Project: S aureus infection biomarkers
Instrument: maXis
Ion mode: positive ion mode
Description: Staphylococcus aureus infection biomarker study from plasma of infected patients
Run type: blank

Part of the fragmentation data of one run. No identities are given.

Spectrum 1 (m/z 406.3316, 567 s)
(98.9799 5)
(184.0707 100)
(185.0699 8)
(237.2388 5)
(262.2501 41)
(263.2483 12)
(264.1973 5)
(264.2630 20)
(265.2663 5)
(391.1968 6)

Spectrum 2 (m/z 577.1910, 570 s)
(149.0459 8)
(167.0523 9)
(209.0364 8)
(221.0900 11)
(223.0629 8)
(225.0421 100)
(226.0372 10)
(227.0396 14)
(239.0925 98)
(240.0910 21)
(285.0119 8)
(355.0696 12)
(359.0313 21)
(577.1940 12)

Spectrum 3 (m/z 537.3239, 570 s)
(147.1137 5)
(253.0402 77)
(254.0418 10)
(271.0494 6)
(282.2754 43)
(283.2803 8)
(309.1026 100)
(310.0992 11)
(327.1133 6)
(365.1657 88)
(366.1681 20)
(383.1774 5)
(421.2282 9)
(499.2707 14)

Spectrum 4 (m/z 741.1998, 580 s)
(149.0435 15)
(167.0542 39)
(225.0424 24)
(239.0939 35)
(281.0509 17)
(285.0082 11)
(299.0603 100)
(300.0608 25)
(301.0571 13)
(344.9745 18)
(355.0686 18)
(359.0274 56)
(360.0281 16)
(415.0349 23)

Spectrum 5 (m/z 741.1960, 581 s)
(149.0448 16)
(167.0548 52)
(225.0418 27)
(239.0933 37)
(281.0504 15)
(285.0076 10)
(299.0594 100)
(300.0603 26)
(301.0577 14)
(344.9740 17)
(355.0670 14)
(359.0261 51)
(360.0268 17)
(415.0341 18)

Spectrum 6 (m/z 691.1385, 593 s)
(223.0684 8)
(225.0485 9)
(226.0432 7)
(227.0425 5)
(287.0015 5)
(299.0664 8)
(300.0619 8)
(301.0635 10)
(302.0586 7)
(355.0721 7)
(357.0670 16)
(358.0654 6)
(359.0226 4)
(691.1379 100)

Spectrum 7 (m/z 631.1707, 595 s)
(223.0627 12)
(225.0413 18)
(227.0418 12)
(268.9966 7)
(286.0107 9)
(287.0129 11)
(299.0599 11)
(300.0481 8)
(301.0593 12)
(355.0688 11)
(356.0627 10)
(357.0690 18)
(361.0265 7)
(631.1719 100)

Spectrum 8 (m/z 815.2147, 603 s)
(167.0540 43)
(184.0727 51)
(225.0425 25)
(239.0941 65)
(285.0082 31)
(299.0615 96)
(300.0610 22)
(344.9768 16)
(355.0693 100)
(356.0687 33)
(357.0669 15)
(359.0283 38)
(360.0256 13)
(415.0358 18)

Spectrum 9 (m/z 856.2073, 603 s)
(223.0624 17)
(285.0086 20)
(299.0625 36)
(300.0619 22)
(301.0591 35)
(355.0693 66)
(356.0703 55)
(357.0677 56)
(358.0659 31)
(359.0282 24)
(360.0283 19)
(361.0237 24)
(373.0942 27)
(856.2025 100)

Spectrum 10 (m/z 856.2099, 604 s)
(167.0539 20)
(223.0631 36)
(285.0097 29)
(299.0620 51)
(300.0639 26)
(301.0581 34)
(355.0690 57)
(356.0698 57)
(357.0662 82)
(358.0659 28)
(361.0236 23)
(362.0271 24)
(373.0981 24)
(856.2083 100)

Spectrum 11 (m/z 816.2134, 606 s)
(149.0419 8)
(167.0557 25)
(184.0721 100)
(185.0767 7)
(225.0415 16)
(239.0937 42)
(285.0063 12)
(299.0633 40)
(300.0654 9)
(355.0686 34)
(356.0658 8)
(357.0635 14)
(359.0324 15)
(418.9967 8)

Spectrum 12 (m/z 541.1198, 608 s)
(167.0559 2)
(169.0518 3)
(281.0494 3)
(282.2801 8)
(283.0494 2)
(283.2783 6)
(299.0663 9)
(300.0584 5)
(301.0618 7)
(302.0562 3)
(303.0586 2)
(346.9716 3)
(417.0315 2)
(541.1193 100)

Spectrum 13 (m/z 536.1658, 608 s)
(149.0442 11)
(167.0548 35)
(225.0425 10)
(239.0945 12)
(281.0519 16)
(282.2781 15)
(299.0614 100)
(299.3063 5)
(300.0626 20)
(301.0600 10)
(344.9763 24)
(359.0271 11)
(415.0328 14)
(416.0369 6)

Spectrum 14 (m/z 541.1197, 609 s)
(167.0563 3)
(168.0564 2)
(169.0525 2)
(225.0557 1)
(239.0938 1)
(283.2812 3)
(284.2929 1)
(299.0618 6)
(300.0606 3)
(301.0592 7)
(302.0605 2)
(344.9720 1)
(346.9816 1)
(541.1197 100)

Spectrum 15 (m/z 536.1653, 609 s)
(147.0635 6)
(149.0450 14)
(167.0545 44)
(225.0418 10)
(239.0932 10)
(281.0494 14)
(282.2777 16)
(299.0610 100)
(300.0616 26)
(301.0594 14)
(344.9753 23)
(359.0276 12)
(415.0382 13)
(416.0362 6)

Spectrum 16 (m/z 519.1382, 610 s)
(149.0428 9)
(167.0563 52)
(168.0555 6)
(225.0414 18)
(239.0925 18)
(240.0921 8)
(281.0544 10)
(283.0293 16)
(299.0604 100)
(300.0607 25)
(301.0608 9)
(326.9660 7)
(344.9760 32)
(359.0260 9)

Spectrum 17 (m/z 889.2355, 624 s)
(167.0537 53)
(225.0428 62)
(239.0953 76)
(285.0078 27)
(299.0601 76)
(300.0605 27)
(303.0194 24)
(355.0694 100)
(356.0696 24)
(357.0645 18)
(359.0259 86)
(360.0300 25)
(361.0249 21)
(429.0902 58)

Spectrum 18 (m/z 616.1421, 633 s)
(167.0568 23)
(239.0932 40)
(240.0937 30)
(241.0909 44)
(285.0107 25)
(286.0127 28)
(287.0058 45)
(301.0596 41)
(302.0568 26)
(356.0701 38)
(357.0674 64)
(358.0700 65)
(359.0626 24)
(616.1379 100)

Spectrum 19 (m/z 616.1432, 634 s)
(167.0559 18)
(239.0952 36)
(240.0990 23)
(241.0921 36)
(286.0110 18)
(287.0078 36)
(288.0073 18)
(300.0601 17)
(301.0614 26)
(356.0707 20)
(357.0671 58)
(358.0659 29)
(359.0652 22)
(616.1385 100)

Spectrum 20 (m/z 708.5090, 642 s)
(439.2024 16)
(495.2633 94)
(496.2710 38)
(551.2191 5)
(551.3303 100)
(552.3271 35)
(553.3333 6)
(607.2779 5)
(607.3895 70)
(608.3981 34)
(609.4000 8)
(663.4498 48)
(664.4592 25)
(665.4646 5)

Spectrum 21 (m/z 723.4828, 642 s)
(184.0731 6)
(439.2051 14)
(495.2646 41)
(496.2711 14)
(551.3301 51)
(552.3251 18)
(553.3425 7)
(607.3894 32)
(608.3954 11)
(609.4012 6)
(663.4559 16)
(664.4559 4)
(685.4347 100)
(686.4388 18)

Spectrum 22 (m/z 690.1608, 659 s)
(169.0493 33)
(225.0421 34)
(227.0409 44)
(239.0934 42)
(240.0990 48)
(241.0919 33)
(299.0614 42)
(301.0551 44)
(357.0674 41)
(360.0271 71)
(361.0289 78)
(362.0307 52)
(432.0873 36)
(690.1610 100)

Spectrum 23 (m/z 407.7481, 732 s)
(124.9990 55)
(130.9992 15)
(140.9851 17)
(157.0151 21)
(163.0150 91)
(169.0135 15)
(174.9896 37)
(181.0257 24)
(184.0737 100)
(185.0104 25)
(189.0062 60)
(191.0009 23)
(203.0173 18)
(335.1660 21)

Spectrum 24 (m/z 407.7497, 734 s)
(86.0974 21)
(125.0001 56)
(163.0142 89)
(169.0130 16)
(174.9889 27)
(181.0265 23)
(184.0722 100)
(185.0123 21)
(189.0054 48)
(203.0230 21)
(333.1511 42)
(334.1673 17)
(335.1664 85)
(336.1706 19)

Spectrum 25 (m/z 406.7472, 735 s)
(86.0953 13)
(124.9983 31)
(163.0139 64)
(184.0721 68)
(214.9434 12)
(255.0645 13)
(283.1107 12)
(331.1326 13)
(333.1495 51)
(334.1604 12)
(335.1684 100)
(336.1715 16)
(351.1620 27)
(353.1786 15)

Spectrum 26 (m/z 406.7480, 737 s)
(124.9973 40)
(163.0144 73)
(181.0258 22)
(184.0709 37)
(255.0703 20)
(255.9980 13)
(283.2650 11)
(327.1635 11)
(331.1310 30)
(333.1489 33)
(334.1632 25)
(335.1665 100)
(336.1726 32)
(353.1820 15)

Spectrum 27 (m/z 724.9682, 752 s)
(359.0251 6)
(582.0115 16)
(599.9269 4)
(602.0095 9)
(602.0373 10)
(622.0314 7)
(637.9433 6)
(681.9515 13)
(683.9420 36)
(684.9481 6)
(701.9517 100)
(702.9572 12)
(703.9498 45)
(711.9481 12)
